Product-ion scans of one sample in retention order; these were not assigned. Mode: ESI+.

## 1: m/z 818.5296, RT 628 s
peak_mz: [818.5273, 166.0894, 133.0867, 188.1021, 177.1134, 144.0771, 816.5405, 221.1422, 377.2154, 117.0900]
h: [999, 71, 70, 44, 42, 40, 32, 31, 27, 26]

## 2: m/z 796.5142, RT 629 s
peak_mz: [796.5150, 177.1121, 166.0909, 144.0770, 377.2140, 421.2390, 133.0859, 188.1033, 794.0362, 210.1148]
h: [999, 58, 45, 40, 38, 33, 31, 30, 26, 23]

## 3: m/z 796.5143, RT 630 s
peak_mz: [796.5132, 166.0906, 133.0852, 177.1132, 794.5398, 377.2202, 794.0262, 188.1047, 184.0714, 333.1906, 421.2385]
h: [999, 68, 42, 42, 39, 32, 31, 30, 27, 24, 24]

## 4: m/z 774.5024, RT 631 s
peak_mz: [774.5018, 144.0770, 133.0867, 166.0899, 177.1125, 188.1046, 772.0191, 377.2133, 289.1655, 221.1382, 210.1181, 333.1910, 421.2460, 184.0737, 178.1206, 232.1318, 117.0946]
h: [999, 57, 39, 35, 33, 33, 31, 27, 24, 23, 20, 16, 15, 15, 15, 15, 14]

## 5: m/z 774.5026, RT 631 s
peak_mz: [774.5008, 177.1116, 133.0863, 144.0770, 333.1883, 377.2151, 166.0919, 419.2280, 188.1023, 772.0213, 421.2357, 276.1536, 184.0751]
h: [999, 42, 37, 33, 25, 24, 24, 24, 22, 21, 19, 16, 14]

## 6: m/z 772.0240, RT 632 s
peak_mz: [133.0863, 177.1108, 144.0761, 166.0900, 188.1040, 377.2133, 772.0208, 333.1930, 184.0762, 421.2399, 254.1431, 331.1762, 358.2686, 375.2020, 221.1397, 289.1666]
h: [999, 634, 570, 532, 424, 395, 385, 311, 237, 237, 224, 216, 195, 195, 180, 180]

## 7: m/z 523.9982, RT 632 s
peak_mz: [523.9961, 177.1126]
h: [999, 409]

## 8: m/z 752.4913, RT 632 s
peak_mz: [752.4883, 133.0852, 144.0779, 177.1111, 749.9954, 749.5015, 377.2170, 188.1021, 210.1163, 166.0899, 221.1395, 421.2385, 750.5070]
h: [999, 56, 42, 35, 27, 24, 22, 20, 20, 19, 18, 16, 15]

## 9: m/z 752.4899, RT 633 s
peak_mz: [752.4890, 177.1127, 166.0912, 133.0862, 188.1061, 750.0065, 144.0776, 750.5194, 749.5005, 377.2165, 221.1386, 232.1276, 419.2225, 513.3799, 421.2447, 375.1973, 333.1897, 378.2164]
h: [999, 55, 37, 35, 29, 29, 26, 21, 18, 17, 17, 16, 14, 13, 12, 12, 12, 11]

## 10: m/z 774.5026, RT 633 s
peak_mz: [774.5016, 166.0884, 144.0770, 188.1084, 177.1086, 133.0867, 772.5170, 184.0752]
h: [999, 99, 95, 65, 64, 57, 46, 44]

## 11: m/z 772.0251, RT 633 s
peak_mz: [144.0764, 166.0904, 769.6110, 133.0871, 210.1152, 177.1118, 221.1404, 188.1021]
h: [999, 708, 641, 575, 557, 553, 483, 453]

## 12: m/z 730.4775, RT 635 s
peak_mz: [730.4768, 166.0904, 728.4990, 144.0772, 133.0860, 177.1135, 333.1914, 188.1041, 377.2138, 232.1284, 455.3432, 421.2404, 254.1435, 289.1646, 727.9932]
h: [999, 37, 33, 28, 23, 21, 12, 12, 11, 9, 9, 9, 9, 9, 8]

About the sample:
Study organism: Homo sapiens
MS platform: maXis
Run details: material: child mattress dust; health: asthma
Data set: Mattress Dust
